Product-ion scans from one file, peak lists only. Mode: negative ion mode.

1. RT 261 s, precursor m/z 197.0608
mz,INTENSITY
197.0607,1.000

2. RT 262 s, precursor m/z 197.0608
mz,INTENSITY
197.0609,1.000
197.1175,0.081

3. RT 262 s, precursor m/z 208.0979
mz,INTENSITY
66.0347,1.000

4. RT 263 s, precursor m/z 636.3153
mz,INTENSITY
636.3154,1.000

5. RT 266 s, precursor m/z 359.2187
mz,INTENSITY
359.2188,1.000

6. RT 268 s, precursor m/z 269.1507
mz,INTENSITY
155.0827,1.000
269.1509,0.808

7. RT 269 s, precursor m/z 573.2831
mz,INTENSITY
573.2831,1.000

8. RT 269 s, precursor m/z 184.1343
mz,INTENSITY
156.1394,0.141
184.1338,1.000

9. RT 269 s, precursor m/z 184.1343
mz,INTENSITY
184.1134,0.514
184.1344,1.000

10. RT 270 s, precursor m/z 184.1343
mz,INTENSITY
156.1393,0.143
184.1339,1.000

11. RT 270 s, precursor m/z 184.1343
mz,INTENSITY
184.1137,0.510
184.1348,1.000

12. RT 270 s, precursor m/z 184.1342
mz,INTENSITY
156.1394,0.135
184.1339,1.000

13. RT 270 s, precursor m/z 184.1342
mz,INTENSITY
156.1394,0.196
184.1342,1.000

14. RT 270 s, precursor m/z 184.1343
mz,INTENSITY
156.1392,0.133
184.1337,1.000

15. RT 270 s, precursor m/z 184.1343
mz,INTENSITY
184.1132,0.494
184.1342,1.000

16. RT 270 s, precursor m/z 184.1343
mz,INTENSITY
184.1337,1.000

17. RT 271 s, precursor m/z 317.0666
mz,INTENSITY
317.0665,1.000

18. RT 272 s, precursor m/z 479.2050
mz,INTENSITY
479.2050,1.000

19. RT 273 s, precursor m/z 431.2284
mz,INTENSITY
431.2284,1.000

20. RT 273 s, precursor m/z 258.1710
mz,INTENSITY
130.0509,0.022
258.1711,1.000

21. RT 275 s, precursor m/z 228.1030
mz,INTENSITY
228.1029,1.000

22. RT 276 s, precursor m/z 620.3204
mz,INTENSITY
620.3205,1.000

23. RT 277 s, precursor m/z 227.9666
mz,INTENSITY
78.9187,1.000
227.9668,0.380

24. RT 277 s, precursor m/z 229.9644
mz,INTENSITY
80.9167,1.000
185.9747,0.068
229.9647,0.383

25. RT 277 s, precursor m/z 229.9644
mz,INTENSITY
80.9168,1.000
229.9646,0.382

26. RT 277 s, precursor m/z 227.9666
mz,INTENSITY
78.9187,1.000
227.9666,0.392

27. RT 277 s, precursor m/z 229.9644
mz,INTENSITY
80.9167,1.000
185.9748,0.050
229.9646,0.365

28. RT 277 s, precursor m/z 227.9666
mz,INTENSITY
78.9187,1.000
227.9668,0.432

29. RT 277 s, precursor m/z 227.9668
mz,INTENSITY
78.9188,1.000
227.9668,0.167

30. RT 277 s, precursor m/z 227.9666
mz,INTENSITY
78.9187,1.000
227.9669,0.369
